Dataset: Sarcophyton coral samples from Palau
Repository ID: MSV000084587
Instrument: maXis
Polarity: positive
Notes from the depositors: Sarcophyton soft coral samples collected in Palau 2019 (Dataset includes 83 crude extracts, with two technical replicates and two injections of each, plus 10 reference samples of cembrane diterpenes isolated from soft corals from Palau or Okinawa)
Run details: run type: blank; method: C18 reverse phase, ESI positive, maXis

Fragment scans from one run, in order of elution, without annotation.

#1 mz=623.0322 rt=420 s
269.9224;385
289.9309;643
291.9257;393
331.9432;988
351.9508;711
353.9467;407
393.9633;1930
395.9599;400
413.9702;1187
415.9668;1257
455.9828;1637
457.9792;485
475.9901;1991
477.9854;3266
540.0040;8489
541.0078;1068
558.0145;2781
623.0317;10000

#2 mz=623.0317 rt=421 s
289.9306;782
291.9261;436
331.9428;1228
333.9393;438
351.9505;835
353.9464;471
393.9630;2394
413.9699;1497
415.9656;1401
455.9824;2072
457.9781;663
475.9892;2430
477.9853;3917
478.9835;520
540.0037;10000
541.0061;1179
558.0148;3390
623.0322;8424

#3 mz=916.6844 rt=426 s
103.0218;405
104.0765;2700
124.9710;534
184.0512;1621
333.2355;2805
334.2379;1074
433.3105;448
495.2860;1148
510.3891;3965
511.3910;1277
548.5394;1412
549.5443;546
550.5483;430
572.3369;1000
898.6738;1731
916.6843;10000

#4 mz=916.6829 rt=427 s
104.0765;4724
105.0804;720
184.0527;2991
264.2529;639
333.2306;4841
334.2357;742
353.2489;617
401.2335;632
492.3759;1638
495.2898;779
510.3893;7144
511.3886;2028
548.5354;889
587.5447;1088
588.5609;801
898.6667;1375
899.6633;698
916.6808;10000

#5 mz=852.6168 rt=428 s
85.0653;343
113.1025;952
121.0752;338
127.1216;890
141.1411;356
154.9838;352
171.0952;374
183.1877;325
253.2775;303
284.1617;294
327.3080;378
425.2880;387
440.0097;450
448.3105;387
667.6065;10000
668.6058;4739
669.6094;1642

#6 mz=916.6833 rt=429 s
104.0770;4019
184.0500;2122
333.2318;5073
334.2374;573
368.0388;689
492.3767;518
495.2887;539
510.3854;4441
511.3921;2258
548.5295;962
549.5474;846
572.3469;921
587.5536;518
590.3639;539
898.6727;1235
899.6827;709
900.6985;614
916.6808;10000

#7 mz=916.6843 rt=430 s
104.0764;7017
184.0540;2642
333.2321;7842
334.2384;1396
355.1195;594
495.2900;1447
510.3933;6304
511.3988;1514
530.5331;886
548.5350;2031
549.5546;995
572.3391;728
587.5576;635
732.6460;560
853.0863;577
898.6639;895
899.6868;986
916.6865;10000

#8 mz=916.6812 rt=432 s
104.0771;2563
105.0809;815
173.1070;823
184.0497;1227
264.2559;1028
333.2312;4775
334.2421;1102
368.0344;793
375.2844;926
495.2955;1815
510.3868;5879
511.3896;1837
548.5420;1249
572.3513;815
644.0104;801
898.6744;1066
899.6742;786
916.6798;10000

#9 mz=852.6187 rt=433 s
71.0489;839
85.0667;900
99.0848;997
100.0916;651
109.0703;499
121.0677;572
127.1207;511
184.0536;1119
253.2772;657
309.3062;566
327.3167;584
425.2948;645
428.3144;511
429.3082;523
588.5380;493
667.6036;10000
668.6036;5942
669.6061;2037

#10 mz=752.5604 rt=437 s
121.0724;931
129.0253;786
149.1130;627
184.0520;1198
203.1608;967
203.9485;671
307.2854;1154
361.2643;10000
362.2702;2352
363.2651;851
392.2880;1963
393.2821;635
433.2561;642
437.1822;981
611.5387;1082
689.5139;664
749.4647;642
749.5735;1342

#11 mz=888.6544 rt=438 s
104.0771;4590
105.0843;460
184.0523;2695
222.0730;511
397.2354;689
482.3565;2510
483.3577;1166
502.4934;871
510.3888;2054
518.4875;741
519.4888;572
520.5064;1855
521.5070;910
544.3240;724
587.5450;481
870.6339;1665
871.6616;637
888.6501;10000

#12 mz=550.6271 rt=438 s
321.1159;496
447.1588;397
548.0414;630
550.6276;10000
